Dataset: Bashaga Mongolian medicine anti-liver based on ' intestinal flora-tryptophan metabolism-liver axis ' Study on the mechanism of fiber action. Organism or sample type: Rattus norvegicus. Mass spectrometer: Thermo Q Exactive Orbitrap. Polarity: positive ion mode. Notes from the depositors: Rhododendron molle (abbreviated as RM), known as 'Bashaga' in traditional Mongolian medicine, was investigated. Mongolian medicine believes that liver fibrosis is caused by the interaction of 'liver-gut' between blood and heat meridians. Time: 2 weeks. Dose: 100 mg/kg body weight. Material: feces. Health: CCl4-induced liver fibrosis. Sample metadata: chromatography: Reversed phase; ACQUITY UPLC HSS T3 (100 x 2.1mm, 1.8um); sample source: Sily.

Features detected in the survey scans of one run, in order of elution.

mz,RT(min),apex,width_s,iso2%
229.962,2.52,6.1e5,10,-
307.150,2.52,5.7e5,15,-
263.160,2.52,5.2e5,10,-
315.155,2.52,5.2e5,10,-
210.964,2.52,4.4e5,8,-
353.207,2.52,3.8e5,19,-
353.016,2.52,3.7e5,10,-
241.129,2.52,3.4e5,10,-
176.092,2.52,3.3e5,11,-
220.941,2.52,3.3e5,6,-
227.991,2.52,3.2e5,10,-
266.994,2.52,2.9e5,8,-
308.900,2.52,2.4e5,50,-
182.969,2.52,2.3e5,8,-
156.102,2.52,2.1e5,23,-
168.970,2.52,2.1e5,8,-
183.113,2.52,1.9e5,13,-
228.991,2.52,1.6e5,8,-
154.061,2.56,1.1e6,10,-
336.165,2.56,3.0e5,19,-
125.071,2.56,2.2e5,19,-
249.007,2.56,2.1e5,8,-
142.967,2.59,1.2e6,86,-
168.113,2.59,1.2e6,12,-
158.949,2.59,8.7e5,12,-
125.964,2.59,8.5e5,105,-
100.932,2.59,7.3e5,58,-
283.140,2.59,6.8e5,12,-
312.884,2.59,5.7e5,10,-
186.981,2.59,5.6e5,18,-
172.956,2.59,4.2e5,12,-
199.975,2.59,4.0e5,52,-
129.979,2.59,3.8e5,14,-
330.894,2.59,3.5e5,10,-
185.948,2.59,3.3e5,33,-
109.076,2.59,2.7e5,10,-
114.972,2.59,2.1e5,56,-
129.959,2.59,1.7e5,25,-
264.873,2.62,2.4e6,12,-
148.977,2.62,1.9e6,52,-
287.889,2.62,1.6e6,12,-
140.951,2.62,1.3e6,61,-
126.972,2.62,1.2e6,54,-
277.139,2.62,1.1e6,18,-
246.862,2.62,1.1e6,10,-
241.884,2.62,9.7e5,14,-
244.985,2.62,8.3e5,10,-
223.988,2.62,8.2e5,60,-
141.965,2.62,6.4e5,19,-
282.883,2.62,6.2e5,12,-
206.139,2.62,5.9e5,18,-
249.983,2.62,4.5e5,8,-
133.927,2.62,3.9e5,12,-
236.878,2.62,3.6e5,10,-
142.956,2.62,3.4e5,50,-
145.061,2.62,3.0e5,10,-
201.976,2.62,3.0e5,54,-
249.144,2.62,2.9e5,15,-
102.055,2.62,2.8e5,14,-
127.050,2.62,2.5e5,14,-
138.074,2.62,2.5e5,10,-
304.892,2.62,2.3e5,25,-
331.916,2.62,2.2e5,21,-
141.983,2.62,2.2e5,10,-
275.889,2.62,2.0e5,8,-
156.966,2.62,1.9e5,29,-
202.951,2.62,1.8e5,35,-
258.886,2.62,1.8e5,8,-
235.960,2.62,1.7e5,10,-
138.480,2.62,1.7e5,8,-
174.953,2.62,1.6e5,8,-
254.888,2.62,1.6e5,8,-
121.040,2.66,9.3e5,12,-
337.159,2.66,2.6e5,16,-
143.997,2.66,1.7e5,31,-
276.897,2.69,1.4e6,12,-
131.930,2.69,1.1e6,54,-
118.123,2.69,4.8e5,12,-
176.972,2.69,4.8e5,14,-
126.956,2.69,2.5e5,56,-
275.107,2.69,1.6e5,8,-
186.956,2.72,5.0e5,23,-
163.940,2.72,2.3e5,39,-
143.118,2.76,1.6e6,8,-
146.118,2.76,1.3e6,10,-
112.051,2.76,8.1e5,10,-
138.043,2.79,2.3e6,8,-
216.171,2.79,2.1e6,8,-
203.139,2.79,2.1e6,14,-
272.124,2.79,1.9e6,8,-
274.103,2.79,1.9e6,19,-
188.092,2.79,1.9e6,13,-
200.103,2.79,1.8e6,8,-
247.129,2.79,1.8e6,15,-
212.092,2.79,1.7e6,17,-
236.970,2.79,1.6e6,8,-
245.150,2.79,1.6e6,15,-
274.140,2.79,1.5e6,11,-
291.155,2.79,1.5e6,11,-
126.092,2.79,1.5e6,8,-
